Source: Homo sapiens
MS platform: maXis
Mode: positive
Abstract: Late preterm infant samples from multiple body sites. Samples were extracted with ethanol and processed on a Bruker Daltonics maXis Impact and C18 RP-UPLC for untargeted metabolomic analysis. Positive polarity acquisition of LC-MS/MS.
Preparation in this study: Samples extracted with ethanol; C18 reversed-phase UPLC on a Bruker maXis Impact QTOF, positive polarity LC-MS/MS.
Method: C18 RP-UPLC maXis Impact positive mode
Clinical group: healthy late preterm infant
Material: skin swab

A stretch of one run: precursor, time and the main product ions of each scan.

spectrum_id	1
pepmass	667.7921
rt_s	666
# mz, I(rel)
117.0919, 13
380.2497, 16
389.2531, 20
409.2676, 25
438.2905, 23
447.2981, 23
467.3101, 23
467.8132, 11
496.3326, 19
505.3365, 17
525.3536, 17
563.3821, 23
621.4228, 17
667.7919, 999

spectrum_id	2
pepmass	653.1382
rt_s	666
# mz, I(rel)
108.0863, 250
115.0754, 140
117.0910, 273
157.1247, 178
166.1277, 142
175.1351, 228
233.1802, 103
337.1067, 999
338.1091, 203
389.2539, 132
447.2931, 144
505.3388, 186
563.3816, 182
621.4203, 140

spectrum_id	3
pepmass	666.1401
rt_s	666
# mz, I(rel)
175.1340, 610
186.1246, 617
380.2466, 564
389.2563, 799
409.2714, 926
438.2924, 999
447.2976, 974
467.3132, 646
467.8145, 599
496.3351, 817
505.3430, 592
525.3545, 573
563.3776, 899
621.4214, 993

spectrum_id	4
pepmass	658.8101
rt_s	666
# mz, I(rel)
117.0906, 439
351.2261, 393
380.2488, 705
389.2563, 449
409.2691, 979
409.7716, 371
438.2900, 999
447.2935, 689
467.3116, 795
467.8155, 402
496.3340, 723
505.3398, 504
525.3512, 432
563.3763, 365

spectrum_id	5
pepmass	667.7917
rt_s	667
# mz, I(rel)
380.2499, 17
389.2555, 19
409.2689, 17
409.7739, 14
438.2919, 31
438.7908, 15
447.2952, 27
467.3131, 22
496.3327, 19
505.3379, 24
525.3580, 14
563.3815, 19
621.4233, 21
667.7918, 999

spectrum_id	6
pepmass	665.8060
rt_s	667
# mz, I(rel)
175.1349, 407
371.2433, 414
380.2518, 422
389.2497, 605
409.2705, 999
438.2918, 775
447.2971, 820
467.3135, 615
496.3314, 410
496.8326, 410
505.3360, 586
525.3565, 380
563.3783, 571
621.4216, 570

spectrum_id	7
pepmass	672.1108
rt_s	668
# mz, I(rel)
174.0672, 33
249.0619, 49
286.8891, 36
307.1065, 41
365.1518, 41
505.3398, 49
621.4243, 44
667.7922, 46
668.1236, 212
668.4600, 999
668.7942, 669
669.1284, 291
669.4575, 111
672.1196, 50

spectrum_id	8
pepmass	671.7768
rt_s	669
# mz, I(rel)
117.0922, 14
232.1174, 14
365.1460, 18
539.2718, 14
563.3763, 21
621.4250, 18
667.4609, 19
667.7921, 140
668.1262, 999
668.3724, 17
668.4600, 826
668.7963, 421
669.1314, 101
669.4597, 41

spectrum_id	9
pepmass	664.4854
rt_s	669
# mz, I(rel)
175.1333, 543
380.2493, 881
389.2542, 770
409.2715, 841
409.7733, 600
438.2917, 999
438.7933, 581
447.2954, 900
467.3118, 800
496.3330, 677
505.3374, 761
525.3544, 525
563.3823, 633
621.4191, 586

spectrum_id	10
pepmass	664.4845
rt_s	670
# mz, I(rel)
117.0908, 358
380.2498, 647
389.2545, 870
409.2703, 773
438.2933, 749
438.7944, 522
447.2948, 827
467.3105, 999
467.8130, 476
496.3324, 594
505.3391, 674
525.3539, 449
563.3781, 525
621.4207, 515

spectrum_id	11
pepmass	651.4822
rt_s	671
# mz, I(rel)
108.0858, 729
117.0916, 607
137.1069, 283
157.1234, 306
166.1278, 331
175.1346, 385
233.1768, 289
337.1067, 999
338.1103, 425
447.2956, 328
563.3802, 320
648.1077, 375
648.4438, 530
648.7741, 366

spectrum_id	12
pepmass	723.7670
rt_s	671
# mz, I(rel)
667.4579, 780
667.7923, 999
668.0560, 53
668.1238, 573
668.4654, 383
668.8061, 59

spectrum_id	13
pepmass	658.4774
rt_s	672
# mz, I(rel)
117.0917, 472
175.1337, 416
351.2271, 424
380.2483, 725
389.2534, 771
409.2683, 999
438.2911, 976
438.7903, 489
447.2940, 660
467.3126, 898
467.8141, 480
496.3317, 682
505.3383, 574
525.3530, 534

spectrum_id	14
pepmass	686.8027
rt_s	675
# mz, I(rel)
261.1354, 38
262.1344, 33
290.1579, 60
337.1134, 41
351.2303, 46
371.2456, 31
389.2477, 47
467.2971, 34
496.3337, 47
561.3622, 31
621.4119, 34
679.4567, 42
683.4236, 31
686.8020, 999

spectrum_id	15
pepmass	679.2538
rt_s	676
# mz, I(rel)
337.1089, 498
351.2282, 71
365.1400, 999
366.1433, 293
380.2470, 73
409.2713, 104
467.3096, 76
496.3298, 83
525.3519, 69
563.3824, 105
621.4258, 99
676.7899, 278
677.1237, 541
677.4525, 270

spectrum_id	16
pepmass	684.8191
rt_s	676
# mz, I(rel)
117.0907, 655
157.1052, 532
233.1134, 623
337.1062, 822
351.2254, 741
387.2376, 553
409.7706, 763
437.2800, 537
438.2909, 644
447.2965, 650
496.8392, 929
503.3312, 585
621.4153, 978
679.4521, 999

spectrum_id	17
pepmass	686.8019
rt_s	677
# mz, I(rel)
117.0949, 27
175.1334, 21
337.1078, 29
380.2465, 49
389.2552, 25
409.2704, 33
409.7690, 22
438.2901, 22
447.2898, 34
496.8372, 21
525.3502, 23
563.3798, 21
679.4600, 32
686.8035, 999

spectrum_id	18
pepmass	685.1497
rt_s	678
# mz, I(rel)
313.2016, 475
380.2478, 460
408.2578, 471
438.2912, 647
438.7928, 535
447.2972, 999
467.3146, 835
496.3317, 954
496.8357, 483
525.3538, 618
563.3788, 513
619.4080, 475
621.4218, 902
679.4641, 699

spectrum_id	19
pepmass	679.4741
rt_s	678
# mz, I(rel)
337.1071, 496
365.1394, 999
366.1416, 263
389.2576, 150
437.2843, 171
438.2899, 140
445.2769, 124
447.3023, 124
466.3000, 148
467.3138, 127
676.7882, 557
677.1251, 684
677.4589, 479
677.7888, 126

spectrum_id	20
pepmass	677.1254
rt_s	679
# mz, I(rel)
337.1102, 500
338.1130, 97
365.1399, 999
366.1458, 160
380.2493, 121
389.2477, 122
409.2664, 139
438.2906, 181
467.3095, 115
496.3336, 201
525.3534, 106
525.8575, 116
621.4229, 116
677.1204, 536

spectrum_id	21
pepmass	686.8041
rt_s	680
# mz, I(rel)
117.0913, 21
175.1353, 23
380.2481, 32
389.2538, 33
409.2699, 24
438.2896, 20
447.3006, 32
467.3109, 24
496.3310, 29
505.3392, 34
563.3820, 24
621.4216, 29
679.4609, 35
686.8040, 999

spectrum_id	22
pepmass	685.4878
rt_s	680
# mz, I(rel)
380.2490, 523
389.2557, 472
409.2679, 681
438.2932, 962
447.2935, 999
467.3116, 873
496.3346, 497
496.8337, 569
505.3415, 783
525.3586, 476
563.3771, 638
583.3999, 443
621.4201, 796
679.4673, 908

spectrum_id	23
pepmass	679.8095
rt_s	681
# mz, I(rel)
337.1060, 519
365.1393, 999
366.1419, 262
380.2476, 198
409.2679, 222
438.2923, 248
447.2958, 213
467.3108, 399
496.3317, 249
496.8340, 201
525.3566, 207
676.7881, 543
677.1226, 570
677.4543, 377

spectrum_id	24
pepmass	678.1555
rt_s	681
# mz, I(rel)
175.1335, 143
337.1083, 409
365.1396, 999
380.2473, 180
389.2513, 160
409.2670, 270
438.2894, 251
447.2921, 156
467.3109, 189
467.8123, 116
496.3341, 248
505.3375, 122
525.3539, 166
554.3747, 117

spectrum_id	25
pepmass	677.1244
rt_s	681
# mz, I(rel)
313.1969, 125
337.1068, 430
365.1398, 999
366.1418, 223
371.2434, 107
380.2488, 200
389.2543, 188
409.2685, 310
438.2891, 282
447.2979, 222
467.3135, 254
496.3326, 253
621.4163, 112
677.1236, 371

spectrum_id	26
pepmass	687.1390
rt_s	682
# mz, I(rel)
313.2005, 15
380.2482, 20
389.2523, 22
409.2698, 33
438.2896, 38
447.2945, 31
467.3111, 34
496.3296, 23
505.3375, 19
525.3553, 22
563.3780, 27
621.4202, 25
679.4586, 25
687.1390, 999

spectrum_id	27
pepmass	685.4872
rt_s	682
# mz, I(rel)
175.1339, 434
380.2483, 725
389.2532, 505
409.2680, 962
438.2882, 880
447.2944, 908
467.3112, 999
467.8132, 502
496.3314, 786
496.8398, 551
505.3368, 738
563.3798, 525
621.4202, 634
679.4592, 756

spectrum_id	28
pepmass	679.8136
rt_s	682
# mz, I(rel)
337.1060, 390
365.1389, 999
366.1396, 274
380.2449, 366
389.2553, 388
409.2695, 391
438.2882, 560
447.2942, 413
467.3145, 493
505.3367, 286
525.3555, 271
676.7923, 411
677.1226, 500
677.4564, 330

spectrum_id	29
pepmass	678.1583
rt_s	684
# mz, I(rel)
117.0904, 295
337.1071, 424
365.1392, 999
380.2482, 453
389.2552, 305
409.2701, 637
438.2871, 471
438.7933, 322
447.2959, 445
467.3103, 340
467.8119, 340
496.3321, 382
525.3586, 314
554.3762, 273

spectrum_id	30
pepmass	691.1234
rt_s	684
# mz, I(rel)
365.1431, 12
447.2928, 17
621.4109, 12
679.4780, 12
680.4720, 14
686.8027, 20
687.1403, 114
687.4736, 999
687.6591, 13
687.8079, 766
688.1412, 360
688.4759, 79
688.8099, 40
689.1426, 12
